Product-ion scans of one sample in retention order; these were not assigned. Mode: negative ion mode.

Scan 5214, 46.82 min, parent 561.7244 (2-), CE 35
dominant, > 50 %:
552.938
intermediate, 15–50 %:
537.988
minor, ≤ 15 %:
524.401, 527.376, 543.603, 544.302, 546.944, 647.208, 873.434, 874.503

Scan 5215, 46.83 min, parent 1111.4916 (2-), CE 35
dominant, > 50 %:
1080.506, 1089.498
intermediate, 15–50 %:
1071.549
minor, ≤ 15 %:
1003.575, 1032.083, 1054.059, 1062.580, 1093.370, 1096.576

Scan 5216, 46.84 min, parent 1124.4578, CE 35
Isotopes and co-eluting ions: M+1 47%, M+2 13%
dominant, > 50 %:
1106.390, 1107.421
minor, ≤ 15 %:
793.344, 873.446, 874.381, 1077.393, 1084.220, 1089.446, 1094.351, 1095.486

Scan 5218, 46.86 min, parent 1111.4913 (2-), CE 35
dominant, > 50 %:
1080.547, 1089.713
intermediate, 15–50 %:
1071.671, 1081.154
minor, ≤ 15 %:
1032.240, 1072.425, 1093.618

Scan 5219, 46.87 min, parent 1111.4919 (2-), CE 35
dominant, > 50 %:
1080.498, 1089.517
intermediate, 15–50 %:
1071.486
minor, ≤ 15 %:
1032.059, 1054.137, 1062.272, 1072.144, 1079.362, 1081.193, 1093.441

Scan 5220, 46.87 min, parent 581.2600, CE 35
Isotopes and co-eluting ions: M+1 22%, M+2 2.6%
dominant, > 50 %:
225.159
minor, ≤ 15 %:
355.154, 457.118, 464.856, 535.254

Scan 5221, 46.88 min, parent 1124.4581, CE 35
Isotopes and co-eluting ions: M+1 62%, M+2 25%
dominant, > 50 %:
1106.328
minor, ≤ 15 %:
873.485, 1076.470, 1088.501, 1094.056, 1102.773

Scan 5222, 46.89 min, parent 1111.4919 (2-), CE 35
dominant, > 50 %:
1080.901, 1090.316
intermediate, 15–50 %:
1072.135, 1081.540, 1089.671
minor, ≤ 15 %:
999.082, 1031.934, 1032.535, 1093.971, 1094.597

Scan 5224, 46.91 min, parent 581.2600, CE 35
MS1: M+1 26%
dominant, > 50 %:
225.149
minor, ≤ 15 %:
387.218, 545.054, 563.021

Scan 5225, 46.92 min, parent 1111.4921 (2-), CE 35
dominant, > 50 %:
1080.454, 1089.496
intermediate, 15–50 %:
1071.500
minor, ≤ 15 %:
1053.941, 1092.283, 1093.780, 1957.122

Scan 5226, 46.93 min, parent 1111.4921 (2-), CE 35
dominant, > 50 %:
1080.923, 1089.909
intermediate, 15–50 %:
1072.182, 1090.632
minor, ≤ 15 %:
1032.380, 1073.039, 1081.633, 1088.503, 1093.959, 1992.586

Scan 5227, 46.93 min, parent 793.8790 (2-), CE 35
dominant, > 50 %:
771.933, 772.556
minor, ≤ 15 %:
369.230, 756.911, 762.497, 775.143, 779.058

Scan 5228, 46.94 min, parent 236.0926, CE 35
dominant, > 50 %:
87.964, 147.039
intermediate, 15–50 %:
163.984, 192.112
minor, ≤ 15 %:
174.033, 174.920, 217.993

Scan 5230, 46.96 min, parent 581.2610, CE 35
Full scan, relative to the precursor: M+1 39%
dominant, > 50 %:
225.077
minor, ≤ 15 %:
387.439, 493.045, 534.949, 537.151, 559.186

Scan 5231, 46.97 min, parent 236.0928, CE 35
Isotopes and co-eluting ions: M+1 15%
dominant, > 50 %:
87.969, 146.959
intermediate, 15–50 %:
164.080, 192.045
minor, ≤ 15 %:
103.005, 174.127, 175.069, 190.083, 218.156, 220.982

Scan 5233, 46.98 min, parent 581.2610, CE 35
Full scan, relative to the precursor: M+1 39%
dominant, > 50 %:
225.072
minor, ≤ 15 %:
226.113, 387.146, 484.010, 511.033, 535.796, 537.817, 565.163

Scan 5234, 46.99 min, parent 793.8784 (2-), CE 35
dominant, > 50 %:
771.925
intermediate, 15–50 %:
772.538
minor, ≤ 15 %:
735.376, 749.152, 757.069, 763.102, 763.838, 775.686, 779.242, 784.975

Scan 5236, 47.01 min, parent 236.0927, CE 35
dominant, > 50 %:
87.906, 146.895
intermediate, 15–50 %:
164.096, 192.134
minor, ≤ 15 %:
102.934, 174.110, 175.128, 217.939

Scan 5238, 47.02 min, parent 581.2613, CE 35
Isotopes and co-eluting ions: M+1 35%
dominant, > 50 %:
225.106
minor, ≤ 15 %:
181.123, 226.121, 373.967, 467.097, 491.495, 536.084, 537.975, 546.031, 564.044

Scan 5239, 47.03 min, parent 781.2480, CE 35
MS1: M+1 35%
dominant, > 50 %:
531.291
intermediate, 15–50 %:
508.307, 618.190, 652.366, 762.795
minor, ≤ 15 %:
751.618, 759.687, 763.701, 772.138, 773.037

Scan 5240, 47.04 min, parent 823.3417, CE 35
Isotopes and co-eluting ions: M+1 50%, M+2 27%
dominant, > 50 %:
672.395, 804.680, 805.285
intermediate, 15–50 %:
513.711, 681.594, 735.416, 768.056, 777.489, 789.974
minor, ≤ 15 %:
779.720

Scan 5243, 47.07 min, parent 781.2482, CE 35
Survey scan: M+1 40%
dominant, > 50 %:
508.214, 531.346
intermediate, 15–50 %:
272.210, 652.323, 707.014, 751.640, 762.820, 763.623
minor, ≤ 15 %:
484.396, 554.772

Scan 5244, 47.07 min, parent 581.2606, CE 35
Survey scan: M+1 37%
dominant, > 50 %:
225.057
intermediate, 15–50 %:
226.142, 535.992, 563.358
minor, ≤ 15 %:
509.940, 510.579, 538.489, 543.965, 546.165, 572.783

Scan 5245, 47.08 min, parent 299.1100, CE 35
dominant, > 50 %:
136.972
intermediate, 15–50 %:
281.266
minor, ≤ 15 %:
253.042, 255.132, 262.950

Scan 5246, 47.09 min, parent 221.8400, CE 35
dominant, > 50 %:
203.927
intermediate, 15–50 %:
177.042
minor, ≤ 15 %:
123.013, 131.059, 148.047, 149.139, 179.071, 184.921, 186.887, 206.976

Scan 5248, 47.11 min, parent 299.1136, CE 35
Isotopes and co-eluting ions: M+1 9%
dominant, > 50 %:
136.952
minor, ≤ 15 %:
255.070, 263.174, 281.172

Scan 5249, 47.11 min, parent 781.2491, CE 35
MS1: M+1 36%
dominant, > 50 %:
508.264, 531.217, 652.212
intermediate, 15–50 %:
306.213, 464.235, 618.309, 751.652, 762.769, 763.629, 771.579

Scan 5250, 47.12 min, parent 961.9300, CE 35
dominant, > 50 %:
943.985
intermediate, 15–50 %:
836.421, 874.894, 938.099, 944.741, 947.109
minor, ≤ 15 %:
875.565, 884.337, 931.988, 953.056

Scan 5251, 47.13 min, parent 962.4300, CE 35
dominant, > 50 %:
944.280
intermediate, 15–50 %:
836.705, 875.167, 932.260, 938.275, 952.856
minor, ≤ 15 %:
884.065, 943.637, 947.114, 953.477

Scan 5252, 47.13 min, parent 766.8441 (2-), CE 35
dominant, > 50 %:
736.108
intermediate, 15–50 %:
671.506
minor, ≤ 15 %:
660.354, 714.198, 744.979, 745.580, 749.112, 812.514, 856.543, 857.498

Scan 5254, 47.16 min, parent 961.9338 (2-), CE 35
dominant, > 50 %:
944.200
intermediate, 15–50 %:
836.624, 875.149, 938.256, 953.012
minor, ≤ 15 %:
866.479, 931.828, 932.540, 945.027, 947.094

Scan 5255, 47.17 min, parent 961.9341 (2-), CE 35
dominant, > 50 %:
836.551, 875.170, 943.892, 944.509
intermediate, 15–50 %:
879.806, 884.224, 931.977, 938.145, 947.051, 952.924

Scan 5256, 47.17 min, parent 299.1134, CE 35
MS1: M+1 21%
dominant, > 50 %:
136.933
minor, ≤ 15 %:
281.125

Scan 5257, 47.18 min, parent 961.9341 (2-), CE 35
dominant, > 50 %:
944.581
intermediate, 15–50 %:
836.819, 837.452, 875.306, 932.631, 938.598, 945.526, 953.285
minor, ≤ 15 %:
876.045, 884.830

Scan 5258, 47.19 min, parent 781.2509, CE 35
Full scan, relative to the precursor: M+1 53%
dominant, > 50 %:
508.190, 531.201, 532.299, 652.206
intermediate, 15–50 %:
464.332, 509.334, 619.411, 653.276, 737.669, 763.577

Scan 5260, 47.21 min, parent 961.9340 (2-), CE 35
dominant, > 50 %:
944.152
intermediate, 15–50 %:
836.473, 837.077, 874.901, 875.510, 884.266, 932.249, 937.999, 947.053, 953.053

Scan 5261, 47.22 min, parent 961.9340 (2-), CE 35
dominant, > 50 %:
944.228
intermediate, 15–50 %:
836.660, 875.114, 932.161, 938.216, 953.077
minor, ≤ 15 %:
884.118, 923.404, 945.136, 947.310

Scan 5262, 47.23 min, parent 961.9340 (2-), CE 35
dominant, > 50 %:
944.631
intermediate, 15–50 %:
836.852, 875.585, 953.358
minor, ≤ 15 %:
837.596, 933.075, 938.257, 939.102, 945.457, 947.550

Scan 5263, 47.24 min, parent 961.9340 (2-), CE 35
dominant, > 50 %:
945.110
intermediate, 15–50 %:
837.318, 875.830, 933.162, 939.067, 947.780, 953.978
minor, ≤ 15 %:
866.840, 876.659, 944.436

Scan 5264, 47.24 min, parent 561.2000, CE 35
dominant, > 50 %:
542.967
intermediate, 15–50 %:
405.228, 509.409, 515.242, 517.261, 525.052
minor, ≤ 15 %:
472.413, 476.714, 479.094, 510.545

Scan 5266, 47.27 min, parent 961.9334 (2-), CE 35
dominant, > 50 %:
944.387, 953.320
intermediate, 15–50 %:
836.779, 837.521, 875.478, 932.618, 938.320, 939.027, 944.990, 947.753

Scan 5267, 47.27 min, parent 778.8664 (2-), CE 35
dominant, > 50 %:
748.091, 769.916
intermediate, 15–50 %:
760.995, 1279.654
minor, ≤ 15 %:
593.919, 614.530, 617.349, 732.945, 756.205, 770.549

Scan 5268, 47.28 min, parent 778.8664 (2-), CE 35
dominant, > 50 %:
748.136, 770.036
intermediate, 15–50 %:
749.017
minor, ≤ 15 %:
688.399, 754.931, 755.535, 760.852, 1280.662, 1377.292, 1378.191

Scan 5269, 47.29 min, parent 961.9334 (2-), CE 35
dominant, > 50 %:
945.125
intermediate, 15–50 %:
837.327, 875.889, 932.915, 939.037, 953.822
minor, ≤ 15 %:
838.009, 880.727, 884.899, 945.943

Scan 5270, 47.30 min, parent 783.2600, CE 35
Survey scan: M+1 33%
dominant, > 50 %:
306.306, 509.407, 533.335, 567.339, 764.607, 768.342
intermediate, 15–50 %:
488.126, 508.415, 618.460, 747.372

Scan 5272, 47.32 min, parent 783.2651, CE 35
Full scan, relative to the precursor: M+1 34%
dominant, > 50 %:
306.150, 509.375, 532.195, 747.211, 755.082
intermediate, 15–50 %:
505.184, 510.284, 533.359, 664.792, 708.212

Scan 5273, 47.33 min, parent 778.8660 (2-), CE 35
dominant, > 50 %:
747.878, 769.921
intermediate, 15–50 %:
748.498, 1279.627
minor, ≤ 15 %:
617.465, 733.358, 742.748, 755.072, 761.052, 1377.349

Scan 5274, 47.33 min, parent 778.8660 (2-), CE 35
dominant, > 50 %:
748.169, 770.015
minor, ≤ 15 %:
749.003, 754.927, 755.604, 757.192, 761.429, 1279.723, 1280.797, 1377.442

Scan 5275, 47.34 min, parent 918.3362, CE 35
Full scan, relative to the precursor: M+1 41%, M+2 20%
dominant, > 50 %:
613.415, 886.185
intermediate, 15–50 %:
579.300, 645.207, 723.292, 789.214, 899.866, 900.504, 903.628
minor, ≤ 15 %:
668.209

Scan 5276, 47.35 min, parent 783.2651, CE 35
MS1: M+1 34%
dominant, > 50 %:
306.169, 475.754, 702.282, 722.394, 765.431, 766.436
intermediate, 15–50 %:
493.057, 531.342, 693.534, 767.121

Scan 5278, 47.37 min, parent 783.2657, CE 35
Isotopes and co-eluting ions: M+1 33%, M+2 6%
dominant, > 50 %:
306.173, 531.436, 532.318
intermediate, 15–50 %:
508.319, 509.295, 510.326, 652.219, 653.415, 724.313, 747.390

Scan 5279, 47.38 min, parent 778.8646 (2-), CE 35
dominant, > 50 %:
747.951
intermediate, 15–50 %:
754.924, 769.890
minor, ≤ 15 %:
617.591, 743.383, 760.687, 761.462, 1279.647, 1280.620, 1377.764

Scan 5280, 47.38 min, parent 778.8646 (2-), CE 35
dominant, > 50 %:
748.082, 770.135
minor, ≤ 15 %:
617.938, 733.089, 748.867, 755.250, 761.076, 1279.521, 1280.709, 1377.625

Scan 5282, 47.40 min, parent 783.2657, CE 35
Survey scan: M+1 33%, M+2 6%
dominant, > 50 %:
747.883, 766.489
intermediate, 15–50 %:
306.014, 307.023, 510.206, 510.820, 574.216, 702.413, 708.111, 722.409

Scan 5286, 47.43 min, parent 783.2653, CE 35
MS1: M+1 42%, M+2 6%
dominant, > 50 %:
306.151, 766.614
intermediate, 15–50 %:
307.143, 346.126, 665.029, 721.295, 738.759, 739.720, 740.327, 770.048

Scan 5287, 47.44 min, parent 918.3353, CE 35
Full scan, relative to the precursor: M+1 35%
dominant, > 50 %:
886.320
intermediate, 15–50 %:
613.329, 645.316, 723.312, 757.145, 789.444
minor, ≤ 15 %:
636.365, 668.312, 767.302, 869.966

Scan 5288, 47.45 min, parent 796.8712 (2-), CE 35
dominant, > 50 %:
779.202
intermediate, 15–50 %:
672.435
minor, ≤ 15 %:
748.724, 756.986, 761.624, 765.821, 766.481, 770.530, 775.362, 780.173

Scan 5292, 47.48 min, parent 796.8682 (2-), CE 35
dominant, > 50 %:
779.133
intermediate, 15–50 %:
672.290, 765.917, 770.337, 775.371, 780.024
minor, ≤ 15 %:
571.507, 580.833, 663.440, 755.538

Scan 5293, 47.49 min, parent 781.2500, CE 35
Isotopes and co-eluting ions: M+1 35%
dominant, > 50 %:
531.317
intermediate, 15–50 %:
306.181, 487.509, 508.177, 652.262
minor, ≤ 15 %:
464.426, 505.374, 543.225, 682.812, 692.657

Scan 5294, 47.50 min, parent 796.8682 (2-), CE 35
dominant, > 50 %:
779.191
intermediate, 15–50 %:
672.711, 770.719, 779.988
minor, ≤ 15 %:
681.619, 757.305, 765.887, 766.692, 774.833, 787.925

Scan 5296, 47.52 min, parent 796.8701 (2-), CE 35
dominant, > 50 %:
779.159
intermediate, 15–50 %:
672.624, 770.249, 771.031, 780.023
minor, ≤ 15 %:
681.715, 755.398, 757.078, 766.300, 775.093

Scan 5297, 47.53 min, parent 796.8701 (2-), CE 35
dominant, > 50 %:
779.282
intermediate, 15–50 %:
672.721, 766.212, 770.228, 779.969, 787.929
minor, ≤ 15 %:
757.084, 758.190, 771.087, 775.582

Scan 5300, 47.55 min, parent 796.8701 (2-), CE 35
dominant, > 50 %:
779.242, 780.102
intermediate, 15–50 %:
673.038, 766.136, 771.095, 775.349, 788.138
minor, ≤ 15 %:
663.784, 757.906, 770.376

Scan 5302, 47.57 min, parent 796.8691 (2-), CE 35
dominant, > 50 %:
779.166, 780.076
intermediate, 15–50 %:
672.212, 673.163, 757.182, 766.200, 770.563, 775.142
minor, ≤ 15 %:
580.493, 787.983

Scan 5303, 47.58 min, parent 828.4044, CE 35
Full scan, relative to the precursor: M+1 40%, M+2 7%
dominant, > 50 %:
504.359, 672.424
intermediate, 15–50 %:
437.246
minor, ≤ 15 %:
262.864, 331.305, 356.250, 389.381, 505.307, 663.412, 673.438

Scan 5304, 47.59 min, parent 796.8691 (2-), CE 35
dominant, > 50 %:
779.259, 780.078
intermediate, 15–50 %:
672.689, 766.164, 771.124, 787.833, 788.510
minor, ≤ 15 %:
580.329, 757.666, 775.271

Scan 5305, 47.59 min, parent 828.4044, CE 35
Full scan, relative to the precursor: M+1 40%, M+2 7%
dominant, > 50 %:
504.307, 672.390
intermediate, 15–50 %:
419.362, 437.345, 505.370, 673.450
minor, ≤ 15 %:
438.303, 460.413, 575.348, 784.540

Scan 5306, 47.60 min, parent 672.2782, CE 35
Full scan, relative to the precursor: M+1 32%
dominant, > 50 %:
628.354
minor, ≤ 15 %:
584.364

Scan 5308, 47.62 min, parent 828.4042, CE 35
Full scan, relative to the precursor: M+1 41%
dominant, > 50 %:
504.327, 672.471
intermediate, 15–50 %:
437.417
minor, ≤ 15 %:
331.184, 419.294, 460.364, 505.259, 606.407, 673.504, 810.380

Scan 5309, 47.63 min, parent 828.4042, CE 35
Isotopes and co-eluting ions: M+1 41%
dominant, > 50 %:
504.302, 672.396, 673.390
intermediate, 15–50 %:
437.319, 505.309
minor, ≤ 15 %:
419.350, 420.390, 460.306, 575.513, 699.513

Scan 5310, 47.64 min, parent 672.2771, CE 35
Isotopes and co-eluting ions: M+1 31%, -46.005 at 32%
dominant, > 50 %:
628.432
minor, ≤ 15 %:
584.386

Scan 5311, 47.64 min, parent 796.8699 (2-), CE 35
dominant, > 50 %:
779.560
intermediate, 15–50 %:
780.551, 788.096
minor, ≤ 15 %:
580.841, 672.684, 757.677, 766.100, 766.894, 770.673, 775.753

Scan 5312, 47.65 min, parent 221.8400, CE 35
dominant, > 50 %:
203.824
intermediate, 15–50 %:
203.124, 205.992
minor, ≤ 15 %:
130.952, 143.870, 161.163, 177.074, 177.950, 179.964, 186.892

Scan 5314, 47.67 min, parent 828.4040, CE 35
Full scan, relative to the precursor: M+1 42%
dominant, > 50 %:
504.346, 672.441
intermediate, 15–50 %:
437.241
minor, ≤ 15 %:
331.276, 419.247, 460.428, 505.488, 575.468, 606.488, 699.671

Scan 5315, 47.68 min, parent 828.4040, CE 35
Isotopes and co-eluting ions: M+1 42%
dominant, > 50 %:
504.336, 672.451, 673.444
intermediate, 15–50 %:
437.334, 505.415
minor, ≤ 15 %:
332.388, 419.377, 460.382, 575.346, 606.670

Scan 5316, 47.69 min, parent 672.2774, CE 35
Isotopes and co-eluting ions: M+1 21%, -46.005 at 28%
dominant, > 50 %:
628.486
minor, ≤ 15 %:
584.373, 654.474

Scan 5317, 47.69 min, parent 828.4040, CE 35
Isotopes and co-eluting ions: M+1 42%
dominant, > 50 %:
505.299, 673.407
intermediate, 15–50 %:
437.315, 438.300, 504.266, 674.491
minor, ≤ 15 %:
506.203, 576.531, 809.098, 811.594

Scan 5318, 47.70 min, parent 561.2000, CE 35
dominant, > 50 %:
508.387
intermediate, 15–50 %:
400.189, 481.412, 492.992, 506.890, 515.050, 526.317, 537.884, 542.819, 543.870

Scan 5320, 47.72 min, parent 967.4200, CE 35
dominant, > 50 %:
937.169, 949.279
intermediate, 15–50 %:
852.500, 906.478, 912.293, 918.037, 924.441, 928.307, 945.074, 951.671

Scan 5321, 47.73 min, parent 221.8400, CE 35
dominant, > 50 %:
203.882
intermediate, 15–50 %:
203.097
minor, ≤ 15 %:
144.031, 149.024, 167.204, 176.020, 177.101, 177.953, 185.002, 205.116

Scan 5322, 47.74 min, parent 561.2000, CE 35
dominant, > 50 %:
397.087, 514.880, 525.182, 542.991
intermediate, 15–50 %:
286.997, 463.267, 517.425, 534.105, 538.806, 543.974

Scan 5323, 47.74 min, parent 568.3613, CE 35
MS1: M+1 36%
dominant, > 50 %:
508.450, 509.481
minor, ≤ 15 %:
432.195, 523.029, 530.685, 549.243, 551.397, 552.053, 559.687

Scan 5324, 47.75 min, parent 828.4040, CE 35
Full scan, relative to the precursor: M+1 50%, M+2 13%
dominant, > 50 %:
504.464, 505.224, 673.297
intermediate, 15–50 %:
437.219, 438.306, 674.485
minor, ≤ 15 %:
419.389, 506.298, 531.509, 784.596

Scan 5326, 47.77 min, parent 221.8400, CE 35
dominant, > 50 %:
203.969
minor, ≤ 15 %:
100.872, 131.036, 165.972, 177.102, 179.160, 186.106, 192.994, 193.959, 206.078

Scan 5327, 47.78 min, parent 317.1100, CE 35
dominant, > 50 %:
255.112, 273.071, 299.268
intermediate, 15–50 %:
287.016
minor, ≤ 15 %:
204.205, 262.826, 271.231, 283.219, 290.002, 302.338

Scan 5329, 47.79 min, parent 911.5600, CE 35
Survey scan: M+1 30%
dominant, > 50 %:
881.701
minor, ≤ 15 %:
427.507, 500.449, 597.494, 710.601, 711.265, 727.031, 879.364, 881.019, 892.907

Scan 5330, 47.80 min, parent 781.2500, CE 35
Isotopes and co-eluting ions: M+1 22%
dominant, > 50 %:
306.204, 508.272, 531.401, 652.368
intermediate, 15–50 %:
701.684, 719.382, 729.480, 763.034
minor, ≤ 15 %:
618.253, 705.956

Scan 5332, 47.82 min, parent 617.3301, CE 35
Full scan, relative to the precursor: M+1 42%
dominant, > 50 %:
315.229, 333.325, 447.323
intermediate, 15–50 %:
334.205, 386.256, 486.438, 521.067, 571.086, 598.952, 608.238

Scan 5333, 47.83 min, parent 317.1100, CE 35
dominant, > 50 %:
255.164, 273.173, 299.182
minor, ≤ 15 %:
189.018, 245.134, 257.172, 271.045, 281.276, 287.316, 301.211

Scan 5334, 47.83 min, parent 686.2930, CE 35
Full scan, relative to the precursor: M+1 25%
dominant, > 50 %:
642.407
minor, ≤ 15 %:
477.301, 505.337, 531.352, 549.338, 598.498, 599.392, 624.555, 643.470, 668.151

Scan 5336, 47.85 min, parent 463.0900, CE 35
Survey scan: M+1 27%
dominant, > 50 %:
301.090
minor, ≤ 15 %:
330.797, 355.359, 417.176, 420.094, 427.085, 445.096, 446.019

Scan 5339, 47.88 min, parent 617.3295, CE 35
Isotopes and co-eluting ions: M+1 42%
dominant, > 50 %:
333.323, 447.455
intermediate, 15–50 %:
315.199, 486.274, 599.242
minor, ≤ 15 %:
186.140, 386.172, 560.460, 570.832, 600.109

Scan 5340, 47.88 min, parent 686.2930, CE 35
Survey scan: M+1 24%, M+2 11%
dominant, > 50 %:
642.378
minor, ≤ 15 %:
208.197, 400.293, 477.438, 505.389, 523.525, 549.299, 580.521, 598.511, 643.532

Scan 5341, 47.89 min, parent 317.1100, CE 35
dominant, > 50 %:
255.178, 273.179, 299.211
intermediate, 15–50 %:
244.930, 281.249, 287.275
minor, ≤ 15 %:
181.058, 259.156, 283.117, 300.102

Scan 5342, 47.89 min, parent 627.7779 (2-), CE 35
dominant, > 50 %:
610.008
minor, ≤ 15 %:
208.021, 253.525, 522.881, 532.096, 581.326, 583.407, 600.711, 601.359, 984.938

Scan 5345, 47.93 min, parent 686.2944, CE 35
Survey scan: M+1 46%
dominant, > 50 %:
642.484
minor, ≤ 15 %:
388.180, 433.174, 477.198, 549.356, 598.469, 610.521, 624.439, 648.939, 668.499

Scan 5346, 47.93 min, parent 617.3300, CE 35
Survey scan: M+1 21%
dominant, > 50 %:
333.315, 486.364
intermediate, 15–50 %:
315.299, 446.209, 447.432
minor, ≤ 15 %:
300.325, 442.297, 559.129, 571.013, 599.076

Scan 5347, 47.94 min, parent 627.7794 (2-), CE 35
dominant, > 50 %:
609.957
intermediate, 15–50 %:
600.895
minor, ≤ 15 %:
492.074, 523.169, 533.033, 580.950, 583.378, 601.938, 618.343, 619.262

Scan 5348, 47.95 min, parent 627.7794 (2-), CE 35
dominant, > 50 %:
610.076
intermediate, 15–50 %:
601.026
minor, ≤ 15 %:
522.893, 523.848, 531.918, 592.110, 601.963, 610.960, 618.878, 931.359

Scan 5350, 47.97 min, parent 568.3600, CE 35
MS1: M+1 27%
dominant, > 50 %:
508.406

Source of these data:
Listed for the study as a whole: food metagenome, blank sample
MS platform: LTQ-FT (Thermo Fisher Scientific)
Sample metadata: food: Pork sausage Vienna; organism: food metagenome
Project: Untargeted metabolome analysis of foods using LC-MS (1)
